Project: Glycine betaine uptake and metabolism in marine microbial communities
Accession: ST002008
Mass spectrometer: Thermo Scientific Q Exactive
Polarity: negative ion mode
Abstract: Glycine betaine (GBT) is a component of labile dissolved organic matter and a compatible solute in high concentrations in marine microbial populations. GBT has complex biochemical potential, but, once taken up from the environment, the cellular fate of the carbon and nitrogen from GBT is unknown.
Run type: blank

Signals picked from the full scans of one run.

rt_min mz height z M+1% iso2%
9.41 60.9838 4.1e5 - - -
9.41 92.0243 3.2e5 - - -
9.41 136.0507 1.9e5 - - -
9.41 147.0668 1.7e5 - - -
9.41 110.0349 1.5e5 - - -
9.41 138.0663 9.8e4 - - -
9.41 149.0455 8.8e4 - - -
9.41 202.0730 8.3e4 - - -
9.41 121.0397 8.2e4 - - -
9.41 177.0776 7.8e4 - - -
9.41 160.0621 7.7e4 - - -
9.41 119.0241 6.2e4 - - -
9.41 96.0556 4.6e4 - - -
9.41 133.0592 4.3e4 - - -
9.41 127.0139 4.2e4 - - -
9.41 165.0774 3.3e4 - - -
9.43 125.9454 8.0e4 - - -
9.43 99.9691 6.7e4 - - -
9.43 106.9217 6.0e4 - - -
9.43 250.0491 4.0e4 - - -
9.44 97.9720 1.7e5 - - -
9.44 144.9691 1.2e5 - - -
9.44 301.9830 7.9e4 - - -
9.44 60.9741 5.6e4 - - -
9.44 464.9871 5.2e4 - - -
9.44 179.0345 5.1e4 - - -
9.44 356.9835 4.7e4 - - -
9.44 128.0091 3.8e4 - - -
9.44 305.9775 3.5e4 - - -
9.46 60.9787 6.6e4 - - -
9.46 111.9258 6.5e4 - - -
9.46 250.9766 6.3e4 - - -
9.47 140.9749 3.2e5 - - -
9.47 195.9757 3.0e5 - - -
9.47 87.9715 2.7e5 - - -
9.47 193.9787 2.6e5 - - -
9.47 112.9846 1.8e5 - - -
9.47 89.9685 1.8e5 - - -
9.47 197.9728 1.7e5 - - -
9.47 123.9483 7.3e4 - - -
9.47 303.9799 6.6e4 - - -
9.47 108.9188 6.3e4 - - -
9.47 329.4833 5.2e4 - - -
9.47 103.0138 4.9e4 - - -
9.47 138.8593 4.0e4 - - -
9.49 142.9720 3.6e5 - - -
9.49 187.0971 3.5e5 - - -
9.49 74.9390 2.3e5 - - -
9.49 61.0173 2.0e5 - - -
9.49 462.9901 6.0e4 - - -
9.49 224.0386 3.0e4 - - -
9.50 133.0398 4.6e4 - - -
9.52 98.9729 1.4e5 - - -
9.52 185.0102 3.2e4 - - -
9.54 93.0440 5.0e4 - - -
9.55 100.9699 7.8e4 - - -
9.57 60.8695 3.0e5 - - -
9.58 112.9220 3.0e5 - - -
9.58 126.9026 1.5e5 - - -
9.58 160.8414 1.4e5 - - -
9.58 195.8106 1.4e5 - - -
9.58 115.0389 8.9e4 - - -
9.58 256.2365 7.2e4 - - -
9.58 102.0550 5.0e4 - - -
9.60 134.8641 6.4e5 - - -
9.60 144.8688 4.6e5 - - -
9.60 146.8659 4.6e5 - - -
9.60 110.9250 3.8e5 - - -
9.60 197.8076 2.3e5 - - -
9.60 162.8418 1.7e5 - - -
9.60 108.9364 9.1e4 - - -
9.60 60.9741 8.3e4 - - -
9.60 94.9560 7.9e4 - - -
9.61 208.9343 2.4e5 - - -
9.61 148.8629 1.7e5 - - -
9.61 150.8858 1.2e5 - - -
9.61 152.8829 1.2e5 - - -
9.61 268.8013 1.0e5 - - -
9.61 114.9193 9.9e4 - - -
9.61 172.0068 7.6e4 - - -
9.61 286.9124 7.3e4 - - -
9.63 117.0182 9.2e4 - - -
9.63 135.0290 6.4e4 - - -
9.65 136.8908 6.7e5 - - -
9.65 60.8695 4.0e5 - - -
9.65 159.9048 2.4e5 - - -
9.65 215.0325 2.3e5 - - -
9.65 61.9986 1.5e5 - - -
9.65 74.9607 1.1e5 - - -
9.65 170.8326 1.0e5 - - -
9.65 96.0080 9.6e4 - - -
9.66 169.8334 6.3e5 - - -
9.66 167.8360 5.7e5 - - -
9.66 171.8310 3.7e5 - - -
9.66 182.9296 2.4e5 - - -
9.66 186.0781 1.3e5 - - -
9.66 101.0233 1.2e5 - - -
9.68 119.9459 1.0e5 - - -
9.69 105.0447 2.5e5 - - -
9.69 130.0401 2.4e5 - - -
9.69 92.0242 2.0e5 - - -
9.69 210.0592 1.6e5 - - -
9.69 150.0664 1.3e5 - - -
9.69 138.0188 1.3e5 - - -
9.69 121.0990 1.2e5 - - -
9.69 128.0343 8.2e4 - - -
9.71 65.0134 2.1e5 - - -
9.71 99.0189 2.0e5 - - -
9.71 346.8724 1.9e5 - - -
9.71 115.0390 1.8e5 - - -
9.71 74.0235 1.3e5 - - -
9.71 284.2680 1.2e5 - - -
9.72 60.9786 3.2e5 - - -
9.72 348.8699 1.6e5 - - -
9.72 293.1764 1.3e5 - - -
9.75 75.9935 1.9e5 - - -
9.77 164.0347 1.3e5 - - -
9.79 123.9011 3.6e5 - - -
9.79 129.0912 1.5e5 - - -
9.79 312.9023 1.4e5 - - -
9.80 116.9275 7.0e5 - - -
9.80 255.2332 6.2e5 - - -
9.80 143.1069 2.6e5 - - -
9.80 227.9639 1.9e5 - - -
9.82 60.9784 2.3e5 - - -
9.82 125.8990 2.2e5 - - -
9.82 213.0732 1.7e5 - - -
9.82 80.9156 1.5e5 - - -
9.83 117.0183 9.8e4 - - -
9.85 97.0396 1.3e5 - - -
9.88 145.0511 6.0e5 - - -
9.88 136.0507 3.7e5 - - -
9.88 65.0134 3.7e5 - - -
9.88 61.0359 3.6e5 - - -
9.88 92.0242 3.5e5 - - -
9.88 82.0287 2.9e5 - - -
9.88 157.0512 2.7e5 - - -
9.88 114.0186 2.6e5 - - -
9.88 111.0553 2.5e5 - - -
9.88 147.0668 2.4e5 - - -
9.88 123.0553 2.3e5 - - -
9.88 107.0240 2.3e5 - - -
9.88 101.0597 2.3e5 - - -
9.88 122.0348 2.1e5 - - -
9.88 110.0349 1.8e5 - - -
9.88 63.9995 1.6e5 - - -
9.88 95.0240 1.6e5 - - -
9.88 162.0666 1.5e5 - - -
9.88 108.0192 1.5e5 - - -
9.88 125.0346 1.3e5 - - -
9.90 68.0130 2.8e5 - - -
9.90 124.0507 2.2e5 - - -
9.90 138.0664 1.8e5 - - -
9.90 189.0773 1.5e5 - - -
9.90 88.0028 1.5e5 - - -
9.90 141.0006 1.2e5 - - -
9.90 280.9059 1.1e5 - - -
9.93 112.9846 1.3e5 - - -
9.94 61.1154 2.4e5 - - -
9.94 304.9208 1.3e5 - - -
9.96 171.0669 3.9e5 - - -
9.96 85.0284 2.8e5 - - -
9.96 175.0619 2.0e5 - - -
9.96 249.9704 1.8e5 - - -
9.96 95.9750 1.3e5 - - -
9.96 146.0716 9.8e4 - - -
9.97 61.0174 6.8e5 - - -
9.97 188.9389 1.6e5 - - -
9.99 129.0184 7.5e5 - - -
9.99 164.0346 1.6e5 - - -
9.99 103.9979 1.5e5 - - -
10.00 166.0536 6.8e5 - - -
10.00 171.1384 2.0e5 - - -
10.00 74.0235 1.6e5 - - -
10.04 71.0127 6.4e5 - - -
10.04 117.0184 1.4e5 - - -
10.04 117.9277 8.7e4 - - -
10.05 203.0924 2.1e5 - - -
10.05 116.9335 1.2e5 - - -
10.11 293.1764 1.6e5 - - -
10.13 135.9442 1.9e5 - - -
10.13 172.9573 1.2e5 - - -
10.14 205.1594 2.1e5 - - -
10.14 346.8726 1.5e5 - - -
10.17 214.0806 2.2e5 - - -
10.17 114.9350 2.0e5 - - -
10.17 129.0912 1.1e5 - - -
10.19 87.0440 3.2e5 - - -
10.19 60.9794 3.1e5 - - -
10.22 61.0269 3.3e5 - - -
10.22 167.0569 1.9e5 - - -
10.22 280.9058 1.7e5 - - -
10.22 114.9350 1.7e5 - - -
10.22 72.0079 1.7e5 - - -
10.22 190.9745 1.2e5 - - -
10.24 91.0290 7.0e5 - - -
10.24 131.0354 5.9e5 - - -
10.24 92.0242 4.5e5 - - -
10.24 105.0447 4.4e5 - - -
10.24 121.0509 4.4e5 - - -
10.24 134.0350 4.3e5 - - -
10.24 120.0557 4.3e5 - - -
10.24 163.0618 4.2e5 - - -
10.24 148.0508 4.1e5 - - -
10.24 186.0780 3.9e5 - - -
10.24 150.0664 3.8e5 - - -
10.24 123.0554 3.6e5 - - -
10.24 68.0130 3.4e5 - - -
10.24 136.0507 3.3e5 - - -
10.24 173.0815 3.3e5 - - -
10.24 124.0507 2.7e5 - - -
10.24 111.0553 2.0e5 - - -
10.24 162.0665 2.0e5 - - -
10.24 138.0663 2.0e5 - - -
10.24 189.0776 1.9e5 - - -
10.24 216.0890 1.8e5 - - -
10.24 133.0398 1.8e5 - - -
10.24 214.9334 1.3e5 - - -
10.25 159.0668 3.0e5 - - -
10.25 95.0240 1.8e5 - - -
10.27 210.0592 2.2e5 - - -
10.28 283.2646 3.7e5 - - -
10.28 162.9593 1.8e5 - - -
10.31 188.9539 1.2e5 - - -
10.34 114.9352 2.8e5 - - -
10.34 172.9574 1.4e5 - - -
10.36 348.8699 1.3e5 - - -
10.37 60.9733 1.9e5 - - -
10.40 120.0557 5.4e5 - - -
10.40 82.0287 4.9e5 - - -
10.40 118.0401 4.6e5 - - -
10.40 148.0508 3.8e5 - - -
10.40 123.0554 3.7e5 - - -
10.40 107.0241 2.7e5 - - -
10.40 175.0618 2.5e5 - - -
10.40 81.0446 2.4e5 - - -
10.40 124.0506 2.4e5 - - -
10.40 156.9424 2.2e5 - - -
10.40 137.0348 1.0e5 - - -
10.42 337.9066 4.7e5 - - -
10.42 346.8721 8.6e4 - - -
10.44 85.0283 1.3e5 - - -
10.44 157.0115 1.2e5 - - -
10.45 125.8989 1.2e5 - - -
10.47 75.9935 1.9e5 - - -
10.48 222.9148 1.7e5 - - -
10.48 78.9176 9.8e4 - - -
10.50 61.0174 4.3e5 - - -
10.50 102.0549 2.1e5 - - -
10.50 198.9557 1.3e5 - - -
10.50 194.9053 1.3e5 - - -
10.50 293.1762 1.1e5 - - -
10.51 121.0509 5.1e5 - - -
10.51 131.0354 4.8e5 - - -
10.51 130.0401 4.4e5 - - -
10.51 186.0780 2.8e5 - - -
10.51 162.0665 2.6e5 - - -
10.51 210.0592 1.4e5 - - -
10.53 118.0400 3.2e5 - - -
10.53 133.0510 2.9e5 - - -
10.54 124.0064 1.6e5 - - -
10.54 122.9665 1.2e5 - - -
10.56 63.9995 1.7e5 - - -
10.58 97.0396 1.4e5 - - -
10.59 91.0291 6.8e5 - - -
10.59 136.0507 3.8e5 - - -
10.59 134.0351 3.7e5 - - -
10.59 99.0189 1.8e5 - - -
10.61 190.0730 1.3e5 - - -
10.64 61.0268 3.3e5 - - -
10.64 138.0188 2.0e5 - - -
10.64 130.0274 1.4e5 - - -
10.66 65.0134 4.7e5 - - -
10.66 122.0349 2.3e5 - - -
10.66 107.0240 2.0e5 - - -
10.66 95.0240 2.0e5 - - -
10.66 149.0461 1.6e5 - - -
10.66 90.0086 1.5e5 - - -
10.67 166.0218 7.3e4 - - -
10.69 164.0347 1.2e5 - - -
10.70 76.9688 6.3e5 - - -
10.70 91.0209 2.3e5 - - -
10.70 61.0368 1.9e5 - - -
10.72 95.9791 4.0e5 - - -
10.75 194.9055 3.5e5 - - -
10.75 96.9763 2.4e5 - - -
10.75 114.0185 1.1e5 - - -
10.75 174.9536 9.4e4 - - -
10.77 61.0360 3.1e5 - - -
10.77 173.9569 1.2e5 - - -
10.78 60.8695 7.6e5 - - -
10.78 154.9466 4.7e5 - - -
10.78 128.0342 1.3e5 - - -
10.80 147.0291 9.8e4 - - -
10.81 117.9276 1.3e5 - - -
10.83 227.9605 2.2e5 - - -
10.83 80.0106 2.1e5 - - -
10.83 134.9597 1.6e5 - - -
10.83 256.2365 7.5e4 - - -
10.85 91.0291 7.4e5 - - -
10.85 145.0511 7.0e5 - - -
10.85 105.0447 4.7e5 - - -
10.85 157.0512 4.0e5 - - -
10.85 171.0669 4.0e5 - - -
10.85 147.0668 3.2e5 - - -
10.85 189.0771 2.7e5 - - -
10.85 112.9982 2.2e5 - - -
10.85 144.0558 2.2e5 - - -
10.85 280.9058 1.5e5 - - -
10.85 187.0614 1.1e5 - - -
10.91 339.9045 2.8e5 - - -
10.91 87.0188 1.5e5 - - -
10.91 198.9557 1.1e5 - - -
10.93 129.0912 1.3e5 - - -
10.94 80.9156 1.5e5 - - -
10.94 78.9177 1.4e5 - - -
10.94 134.9809 1.2e5 - - -
10.94 157.0116 1.1e5 - - -
10.96 75.9934 1.7e5 - - -
10.97 206.9522 1.3e5 - - -
10.99 61.0019 5.9e5 - - -
10.99 122.0319 2.4e5 - - -
10.99 114.0186 1.8e5 - - -
11.00 61.0269 3.0e5 - - -
11.00 135.9442 1.5e5 - - -
11.02 60.9474 4.1e5 - - -
11.02 110.0349 1.4e5 - - -
11.02 125.8990 1.0e5 - - -
11.04 162.9593 1.3e5 - - -
11.04 112.9846 1.2e5 - - -
11.05 280.9059 1.8e5 - - -
11.05 404.5593 1.8e5 - - -
11.05 117.0183 1.4e5 - - -
11.05 105.9348 1.1e5 - - -
11.08 171.1384 1.8e5 - - -
11.08 96.0081 1.2e5 - - -
11.08 101.0233 1.2e5 - - -
11.08 134.9597 1.1e5 - - -
11.10 131.0354 3.1e5 - - -
11.10 130.0401 3.0e5 - - -
11.10 121.0509 2.6e5 - - -
11.10 72.0079 1.1e5 - - -
11.10 187.0612 1.1e5 - - -
11.12 222.9148 1.8e5 - - -
11.12 138.0187 1.6e5 - - -
11.13 214.9335 1.2e5 - - -
11.18 228.9319 1.2e5 - - -
11.20 60.8696 7.4e5 - - -
11.21 61.0174 4.9e5 - - -
11.21 61.0041 2.8e5 - - -
11.21 95.0240 2.2e5 - - -
11.21 133.9841 1.4e5 - - -
11.23 68.0130 4.0e5 - - -
11.23 227.9590 2.1e5 - - -
11.24 91.0582 4.8e5 - - -
11.24 88.0392 1.3e5 - - -
11.26 60.8696 5.6e5 - - -
11.26 63.9995 1.8e5 - - -
11.29 105.9348 5.0e5 - - -
11.29 78.9177 1.6e5 - - -
11.29 80.9156 1.2e5 - - -
11.30 155.0585 6.5e5 - - -
11.30 60.9567 3.8e5 - - -
11.32 131.0355 5.8e5 - - -
11.32 91.0291 5.6e5 - - -
11.32 120.0557 5.5e5 - - -
11.32 157.0512 4.9e5 - - -
11.32 171.0669 4.6e5 - - -
11.32 130.0401 4.6e5 - - -
11.32 148.0508 4.3e5 - - -
11.32 105.0447 4.1e5 - - -
11.32 186.0781 3.9e5 - - -
11.32 118.0400 3.8e5 - - -
11.32 175.0617 3.6e5 - - -
11.32 124.0506 2.4e5 - - -
11.32 162.0665 2.2e5 - - -
11.32 189.0775 1.9e5 - - -
11.32 173.0825 1.7e5 - - -
11.32 96.9589 1.2e5 - - -
11.32 133.0398 1.1e5 - - -
11.33 121.0509 5.5e5 - - -
11.33 123.0554 3.6e5 - - -
11.33 133.0510 2.9e5 - - -
11.33 97.0396 1.4e5 - - -
11.37 60.9788 2.5e5 - - -
11.46 63.9995 1.6e5 - - -
11.47 61.0270 3.3e5 - - -
11.47 129.0911 1.2e5 - - -
11.49 304.9208 1.2e5 - - -
11.50 133.0510 3.3e5 - - -
11.50 101.0233 1.2e5 - - -
11.50 96.9763 8.5e4 - - -
11.52 60.9665 5.0e5 - - -
11.52 256.9466 1.3e5 - - -
11.55 246.9299 3.1e5 - - -
11.55 198.0781 1.6e5 - - -
11.56 136.0506 4.3e5 - - -
11.56 65.0134 4.2e5 - - -
11.56 122.0348 3.9e5 - - -
11.56 134.0350 3.5e5 - - -
